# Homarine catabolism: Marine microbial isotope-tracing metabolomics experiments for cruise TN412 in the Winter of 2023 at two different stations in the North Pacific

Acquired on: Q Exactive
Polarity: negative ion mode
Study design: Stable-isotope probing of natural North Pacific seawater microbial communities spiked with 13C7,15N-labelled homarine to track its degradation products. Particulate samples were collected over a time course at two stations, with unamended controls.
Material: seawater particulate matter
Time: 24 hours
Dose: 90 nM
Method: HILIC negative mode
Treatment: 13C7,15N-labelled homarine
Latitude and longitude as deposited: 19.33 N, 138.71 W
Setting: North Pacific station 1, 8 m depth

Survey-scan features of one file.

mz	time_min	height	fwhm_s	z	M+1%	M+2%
136.051	12.69	2.5e5	5	-	-	-
118.040	12.69	2.3e5	6	-	-	-
163.062	12.69	2.3e5	5	-	-	-
81.045	12.69	2.0e5	11	-	-	-
134.035	12.69	1.9e5	10	-	-	-
82.029	12.69	1.8e5	11	-	-	-
133.051	12.69	1.8e5	11	-	-	-
171.067	12.69	1.7e5	11	-	-	-
147.067	12.69	1.5e5	5	-	-	-
90.009	12.69	1.5e5	8	-	-	-
107.024	12.69	1.3e5	4	-	-	-
93.008	12.69	1.1e5	7	-	-	-
69.008	12.69	9.1e4	10	-	-	-
67.029	12.69	8.7e4	14	-	-	-
187.062	12.69	7.8e4	6	-	-	-
146.035	12.69	7.4e4	8	-	-	-
89.013	12.69	7.4e4	11	-	-	-
160.051	12.69	7.1e4	7	-	-	-
148.045	12.69	5.8e4	8	-	-	-
202.073	12.69	5.4e4	8	-	-	-
134.071	12.69	5.0e4	16	-	-	-
98.035	12.69	5.0e4	7	-	-	-
135.055	12.69	4.9e4	7	-	-	-
161.082	12.69	4.7e4	15	-	-	-
151.056	12.70	6.3e4	10	-	-	-
244.016	12.72	6.5e4	12	-	-	-
152.059	12.73	3.3e5	10	-	-	-
147.042	12.73	2.2e5	9	-	-	-
128.034	12.73	1.7e5	10	-	-	-
149.055	12.73	7.4e4	8	-	-	-
150.052	12.73	7.3e4	9	-	-	-
192.039	12.73	5.8e4	5	-	-	-
61.004	12.73	5.4e4	15	-	-	-
151.062	12.75	2.5e5	10	-	-	-
102.055	12.75	1.6e5	10	-	-	-
186.025	12.75	1.4e5	10	-	-	-
150.058	12.75	5.4e4	7	-	-	-
61.027	12.76	6.8e4	40	-	-	-
107.065	12.76	5.5e4	10	-	-	-
194.996	12.76	4.9e4	9	-	-	-
76.987	12.78	9.4e4	5	-	-	-
317.055	12.84	2.7e5	11	1	9	-
255.923	12.86	7.2e4	10	-	-	-
181.014	12.86	5.9e4	11	-	-	-
310.898	12.86	4.3e4	9	-	-	-
61.036	12.87	6.4e4	45	-	-	-
72.008	12.97	4.4e4	17	-	-	-
82.040	12.98	3.8e5	7	-	-	-
136.051	12.98	3.7e5	6	-	-	-
148.051	12.98	3.6e5	3	-	-	-
163.062	12.98	3.5e5	6	-	-	-
105.045	12.98	3.5e5	6	-	-	-
82.029	12.98	3.3e5	7	-	-	-
120.056	12.98	3.2e5	7	-	-	-
122.035	12.98	2.8e5	6	-	-	-
121.051	12.98	2.8e5	9	-	-	-
134.035	12.98	2.7e5	6	-	-	-
130.040	12.98	2.7e5	7	-	-	-
66.008	12.98	2.7e5	7	-	-	-
95.024	12.98	2.7e5	5	-	-	-
131.035	12.98	2.6e5	6	-	-	-
118.040	12.98	2.5e5	6	-	-	-
123.055	12.98	2.5e5	6	-	-	-
110.035	12.98	2.5e5	7	-	-	-
133.051	12.98	2.1e5	6	-	-	-
107.024	12.98	2.1e5	6	-	-	-
111.055	12.98	2.1e5	6	-	-	-
157.051	12.98	2.0e5	6	-	-	-
150.066	12.98	2.0e5	6	-	-	-
171.067	12.98	2.0e5	9	-	-	-
186.078	12.98	2.0e5	5	-	-	-
65.997	12.98	1.9e5	5	-	-	-
159.067	12.98	1.9e5	6	-	-	-
124.051	12.98	1.8e5	8	-	-	-
147.067	12.98	1.7e5	6	-	-	-
90.009	12.98	1.6e5	12	-	-	-
175.062	12.98	1.6e5	6	-	-	-
108.019	12.98	1.5e5	8	-	-	-
93.008	12.98	1.4e5	8	-	-	-
162.067	12.98	1.4e5	6	-	-	-
138.066	12.98	1.4e5	7	-	-	-
149.046	12.98	1.3e5	7	-	-	-
189.078	12.98	1.3e5	6	-	-	-
97.040	12.98	1.3e5	10	-	-	-
177.078	12.98	1.2e5	11	-	-	-
121.040	12.98	1.2e5	8	-	-	-
144.056	12.98	1.1e5	6	-	-	-
67.029	12.98	1.1e5	4	-	-	-
146.071	12.98	9.9e4	8	-	-	-
134.071	12.98	9.8e4	13	-	-	-
125.035	12.98	9.7e4	8	-	-	-
69.008	12.98	9.4e4	8	-	-	-
173.083	12.98	9.4e4	5	-	-	-
108.056	12.98	9.1e4	5	-	-	-
116.024	12.98	9.0e4	15	-	-	-
99.019	12.98	8.9e4	7	-	-	-
202.073	12.98	8.8e4	6	-	-	-
190.073	12.98	8.5e4	12	-	-	-
172.062	12.98	8.4e4	13	-	-	-
135.067	12.98	8.2e4	9	-	-	-
94.029	12.98	8.2e4	7	-	-	-
84.019	12.98	7.8e4	5	-	-	-
198.078	12.98	7.8e4	8	-	-	-
113.035	12.98	6.5e4	21	-	-	-
165.077	12.98	6.5e4	6	-	-	-
140.046	12.98	6.3e4	6	-	-	-
173.046	12.98	6.2e4	11	-	-	-
146.035	12.98	6.2e4	20	-	-	-
79.029	12.98	6.0e4	8	-	-	-
119.060	12.98	5.9e4	10	-	-	-
98.035	12.98	5.9e4	8	-	-	-
185.083	12.98	5.5e4	11	-	-	-
216.089	12.98	5.5e4	12	-	-	-
158.046	12.98	5.4e4	4	-	-	-
200.094	12.98	4.7e4	9	-	-	-
151.062	12.98	4.7e4	9	-	-	-
120.019	12.98	4.6e4	6	-	-	-
160.062	12.98	4.2e4	11	-	-	-
150.030	12.98	4.2e4	7	-	-	-
148.051	13.01	2.5e5	10	-	-	-
114.019	13.01	7.3e4	15	-	-	-
133.040	13.01	7.2e4	10	-	-	-
187.062	13.01	6.8e4	19	-	-	-
119.024	13.01	6.7e4	6	-	-	-
201.078	13.01	5.5e4	9	-	-	-
156.056	13.01	5.5e4	18	-	-	-
164.046	13.01	5.0e4	13	-	-	-
90.970	13.03	4.0e5	111	-	-	-
78.918	13.03	1.6e5	4	-	-	-
80.916	13.03	1.6e5	4	-	-	-
132.029	13.03	1.2e5	10	-	-	-
341.109	13.03	4.2e4	12	-	-	-
221.943	13.04	4.5e4	22	-	-	-
61.001	13.07	1.2e5	5	-	-	-
75.993	13.11	3.3e5	220	-	-	-
220.944	13.14	7.4e4	23	-	-	-
254.924	13.14	5.0e4	7	-	-	-
135.982	13.14	4.4e4	43	-	-	-
243.434	13.14	4.2e4	13	-	-	-
61.003	13.17	8.3e4	11	-	-	-
311.897	13.17	6.1e4	21	-	-	-
212.017	13.18	4.2e4	110	-	-	-
133.984	13.20	2.3e5	216	-	-	-
61.017	13.21	1.4e5	7	-	-	-
242.933	13.21	4.5e4	19	-	-	-
94.029	13.23	4.2e4	6	-	-	-
174.974	13.23	4.2e4	37	-	-	-
91.029	13.24	4.1e5	12	-	-	-
61.017	13.24	2.5e5	6	-	-	-
148.961	13.24	1.1e5	133	-	-	-
80.916	13.28	3.1e5	4	-	-	-
78.918	13.28	2.9e5	6	-	-	-
140.965	13.28	1.4e5	149	-	-	-
213.074	13.28	1.4e5	6	-	-	-
100.984	13.28	9.0e4	9	-	-	-
220.938	13.28	4.7e4	30	-	-	-
129.018	13.28	4.3e4	15	-	-	-
61.002	13.29	1.7e5	5	-	-	-
230.967	13.29	4.5e4	41	-	-	-
117.018	13.31	2.9e5	5	-	-	-
90.970	13.35	3.5e5	8	-	-	-
256.947	13.37	9.5e4	131	-	-	-
165.019	13.37	8.4e4	11	-	-	-
147.029	13.38	1.2e5	13	-	-	-
61.027	13.38	6.1e4	20	-	-	-
208.949	13.40	4.3e4	30	-	-	-
256.424	13.45	5.2e4	35	-	-	-
302.922	13.46	4.3e4	19	-	-	-
256.922	13.48	4.4e4	33	-	-	-
244.925	13.51	4.2e4	7	-	-	-
76.990	13.57	4.0e5	219	-	-	-
198.078	13.57	5.3e4	7	-	-	-
230.967	13.57	5.2e4	13	-	-	-
100.039	13.57	5.1e4	12	-	-	-
312.397	13.57	4.8e4	26	2	63	-
92.024	13.59	4.9e5	4	-	-	-
136.051	13.59	4.0e5	4	-	-	-
82.040	13.59	4.0e5	4	-	-	-
122.035	13.59	3.6e5	4	-	-	-
81.045	13.59	3.6e5	4	-	-	-
148.051	13.59	3.6e5	5	-	-	-
82.029	13.59	3.2e5	4	-	-	-
163.062	13.59	3.2e5	4	-	-	-
66.008	13.59	3.0e5	6	-	-	-
105.045	13.59	3.0e5	7	-	-	-
120.056	13.59	2.7e5	7	-	-	-
110.035	13.59	2.6e5	4	-	-	-
134.035	13.59	2.6e5	7	-	-	-
111.055	13.59	2.5e5	4	-	-	-
150.066	13.59	2.5e5	4	-	-	-
95.024	13.59	2.4e5	4	-	-	-
65.997	13.59	2.4e5	6	-	-	-
124.051	13.59	2.3e5	4	-	-	-
121.051	13.59	2.3e5	7	-	-	-
123.055	13.59	2.2e5	7	-	-	-
157.051	13.59	2.1e5	6	-	-	-
133.051	13.59	2.0e5	7	-	-	-
108.019	13.59	1.9e5	6	-	-	-
107.024	13.59	1.8e5	4	-	-	-
175.062	13.59	1.8e5	4	-	-	-
159.067	13.59	1.7e5	7	-	-	-
147.067	13.59	1.7e5	7	-	-	-
171.067	13.59	1.7e5	6	-	-	-
97.040	13.59	1.6e5	4	-	-	-
86.024	13.59	1.5e5	5	-	-	-
138.066	13.59	1.5e5	4	-	-	-
121.040	13.59	1.4e5	5	-	-	-
125.035	13.59	1.4e5	6	-	-	-
149.046	13.59	1.3e5	5	-	-	-
98.024	13.59	1.3e5	11	-	-	-
99.019	13.59	1.3e5	5	-	-	-
162.066	13.59	1.3e5	8	-	-	-
96.056	13.59	1.2e5	5	-	-	-
189.078	13.59	1.1e5	6	-	-	-
93.008	13.59	1.0e5	10	-	-	-
173.083	13.59	9.2e4	6	-	-	-
116.024	13.59	8.9e4	6	-	-	-
111.019	13.59	8.8e4	5	-	-	-
137.035	13.59	8.5e4	4	-	-	-
146.071	13.59	8.1e4	6	-	-	-
177.078	13.59	7.9e4	8	-	-	-
135.055	13.59	7.6e4	5	-	-	-
108.056	13.59	7.6e4	6	-	-	-
94.029	13.59	7.5e4	6	-	-	-
190.073	13.59	7.4e4	6	-	-	-
152.046	13.59	7.1e4	8	-	-	-
172.062	13.59	7.0e4	7	-	-	-
114.019	13.59	6.6e4	10	-	-	-
113.034	13.59	6.4e4	8	-	-	-
187.062	13.59	6.2e4	6	-	-	-
202.073	13.59	6.1e4	6	-	-	-
134.071	13.59	6.0e4	6	-	-	-
120.019	13.59	5.2e4	5	-	-	-
165.077	13.59	4.9e4	6	-	-	-
184.062	13.59	4.8e4	7	-	-	-
191.093	13.59	4.7e4	6	-	-	-
230.955	13.59	4.5e4	20	-	-	-
130.040	13.60	2.3e5	8	-	-	-
131.035	13.60	2.1e5	8	-	-	-
118.040	13.60	1.9e5	6	-	-	-
186.078	13.60	9.4e4	9	-	-	-
156.000	13.60	8.7e4	93	-	-	-
133.040	13.60	8.2e4	5	-	-	-
144.056	13.60	7.3e4	6	-	-	-
119.024	13.60	6.8e4	7	-	-	-
216.089	13.60	5.0e4	6	-	-	-
210.059	13.60	4.9e4	12	-	-	-
201.078	13.60	4.4e4	6	-	-	-
90.009	13.62	1.1e5	9	-	-	-
145.013	13.62	7.2e4	12	-	-	-
89.013	13.62	6.3e4	7	-	-	-
198.956	13.62	6.2e4	63	-	-	-
101.023	13.62	6.2e4	17	-	-	-
177.040	13.62	5.7e4	9	-	-	-
173.046	13.62	5.1e4	6	-	-	-
254.923	13.62	4.7e4	21	-	-	-
68.013	13.66	2.8e5	4	-	-	-
206.952	13.66	9.9e4	99	-	-	-
221.943	13.66	4.8e4	10	-	-	-
90.970	13.68	3.7e5	26	-	-	-
233.934	13.72	4.6e4	11	-	-	-
179.055	13.77	1.9e5	9	-	-	-
78.918	13.77	9.1e4	5	-	-	-
61.017	13.79	2.4e5	7	-	-	-
89.023	13.79	1.2e5	10	-	-	-
61.002	13.79	7.1e4	9	-	-	-
61.017	13.82	1.5e5	14	-	-	-
117.091	13.83	1.2e5	220	-	-	-
116.927	13.86	2.0e5	111	-	-	-
120.056	13.86	9.4e4	6	-	-	-
130.040	13.86	8.0e4	7	-	-	-
118.040	13.86	7.4e4	7	-	-	-
171.067	13.86	7.2e4	7	-	-	-
141.001	13.88	7.7e4	33	-	-	-
131.035	13.88	5.0e4	11	-	-	-
256.423	13.90	4.3e4	11	-	-	-
175.024	13.91	2.2e5	9	-	-	-
92.024	13.91	8.4e4	12	-	-	-
148.051	13.91	6.3e4	11	-	-	-
158.963	13.93	4.3e4	20	-	-	-
61.004	13.99	6.0e4	28	-	-	-
109.040	14.00	4.3e5	4	-	-	-
107.035	14.00	3.7e5	4	-	-	-
91.029	14.00	3.4e5	4	-	-	-
65.013	14.00	2.8e5	4	-	-	-
132.056	14.00	2.5e5	5	-	-	-
92.024	14.00	2.0e5	4	-	-	-
103.003	14.00	1.9e5	8	-	-	-
68.013	14.00	1.9e5	5	-	-	-
136.051	14.00	1.5e5	7	-	-	-
81.045	14.00	1.3e5	6	-	-	-
82.029	14.00	1.2e5	5	-	-	-
107.024	14.00	1.1e5	9	-	-	-
133.051	14.00	9.6e4	7	-	-	-
157.051	14.00	6.1e4	6	-	-	-
121.028	14.02	1.8e5	14	-	-	-
61.115	14.02	1.5e5	11	-	-	-
115.003	14.04	6.5e4	12	-	-	-
256.424	14.08	5.1e4	9	-	-	-
90.009	14.10	5.4e4	6	-	-	-
221.445	14.14	5.5e4	7	-	-	-
254.425	14.14	4.6e4	6	-	-	-
300.924	14.16	4.8e4	54	-	-	-
78.918	14.17	1.1e5	6	-	-	-
258.944	14.24	4.2e4	120	-	-	-
339.893	14.27	4.2e4	12	-	-	-
61.003	14.28	1.3e5	7	-	-	-
152.986	14.28	4.9e4	6	-	-	-
151.039	14.30	5.4e4	39	-	-	-
310.897	14.34	7.6e4	7	-	-	-
256.922	14.34	4.8e4	54	-	-	-
254.425	14.34	4.5e4	8	-	-	-
214.081	14.36	1.3e5	7	-	-	-
61.027	14.36	6.6e4	57	-	-	-
61.004	14.36	5.0e4	18	-	-	-
190.974	14.39	4.1e5	215	-	-	-
90.970	14.39	3.7e5	36	-	-	-
311.897	14.44	7.0e4	27	-	-	-
130.040	14.45	7.6e4	7	-	-	-
122.035	14.45	5.8e4	5	-	-	-
157.051	14.45	5.4e4	8	-	-	-
171.138	14.45	4.6e4	58	-	-	-
120.056	14.47	7.5e4	7	-	-	-
221.937	14.47	4.2e4	28	-	-	-
191.975	14.48	1.6e5	215	-	-	-
288.958	14.55	4.3e4	76	-	-	-
140.965	14.56	1.1e5	46	-	-	-
254.425	14.56	4.2e4	21	-	-	-
135.982	14.58	4.8e4	85	-	-	-
80.916	14.59	8.7e4	4	-	-	-
174.974	14.66	4.2e4	44	-	-	-
132.056	14.70	3.2e5	4	-	-	-
91.029	14.70	2.9e5	7	-	-	-
65.013	14.70	2.4e5	7	-	-	-
68.013	14.70	2.2e5	5	-	-	-
92.024	14.70	2.2e5	5	-	-	-
145.051	14.70	2.1e5	4	-	-	-
121.051	14.70	1.7e5	5	-	-	-
105.045	14.70	1.7e5	6	-	-	-
134.035	14.70	1.6e5	5	-	-	-
122.035	14.70	1.6e5	5	-	-	-
82.029	14.70	1.5e5	5	-	-	-
148.051	14.70	1.4e5	7	-	-	-
163.062	14.70	1.3e5	7	-	-	-
133.051	14.70	1.3e5	6	-	-	-
118.040	14.70	1.3e5	3	-	-	-
136.051	14.70	1.3e5	5	-	-	-
81.045	14.70	1.2e5	5	-	-	-
120.056	14.70	1.2e5	7	-	-	-
159.067	14.70	1.1e5	3	-	-	-
131.035	14.70	1.1e5	5	-	-	-
130.040	14.70	1.1e5	7	-	-	-
111.055	14.70	1.0e5	4	-	-	-
123.055	14.70	1.0e5	6	-	-	-
66.008	14.70	9.4e4	5	-	-	-
150.066	14.70	9.4e4	4	-	-	-
90.009	14.70	8.7e4	7	-	-	-
171.067	14.70	7.6e4	5	-	-	-
97.040	14.70	5.8e4	6	-	-	-
121.040	14.70	5.5e4	6	-	-	-
111.019	14.70	5.4e4	7	-	-	-
71.013	14.70	4.4e4	27	-	-	-
94.992	14.70	4.2e4	79	-	-	-
214.080	14.75	1.4e5	158	-	-	-
230.955	14.75	4.5e4	28	-	-	-
158.007	14.76	1.6e5	219	-	-	-
87.008	14.76	6.5e4	24	-	-	-
208.949	14.76	4.8e4	13	-	-	-
253.924	14.76	4.8e4	24	-	-	-
312.397	14.76	4.4e4	24	-	-	-
141.001	14.84	9.0e4	50	-	-	-
90.970	14.87	3.8e5	22	-	-	-
61.004	14.87	5.9e4	14	-	-	-
311.398	14.87	4.6e4	29	-	-	-
134.981	14.89	2.0e5	14	-	-	-
83.024	14.90	4.5e5	6	-	-	-
109.040	14.90	4.0e5	4	-	-	-
107.035	14.90	2.7e5	9	-	-	-
68.013	14.90	1.8e5	6	-	-	-
145.051	14.90	1.2e5	5	-	-	-
136.051	14.90	9.9e4	7	-	-	-
82.029	14.90	9.6e4	8	-	-	-
134.035	14.90	7.9e4	5	-	-	-
148.051	14.90	7.8e4	8	-	-	-
124.051	14.90	7.6e4	10	-	-	-
107.024	14.90	7.4e4	5	-	-	-
150.066	14.90	6.2e4	7	-	-	-
157.051	14.90	4.9e4	7	-	-	-
312.897	14.90	4.8e4	10	-	-	-
184.007	14.90	4.7e4	13	-	-	-
221.943	14.90	4.4e4	33	-	-	-
108.019	14.90	4.4e4	7	-	-	-
91.029	14.92	2.4e5	7	-	-	-
116.927	14.92	2.1e5	36	-	-	-
132.056	14.92	1.4e5	12	-	-	-
105.045	14.92	7.9e4	11	-	-	-
118.040	14.92	5.0e4	8	-	-	-
93.008	14.92	4.4e4	25	-	-	-
171.067	14.93	4.6e4	8	-	-	-
65.013	14.98	1.8e5	4	-	-	-
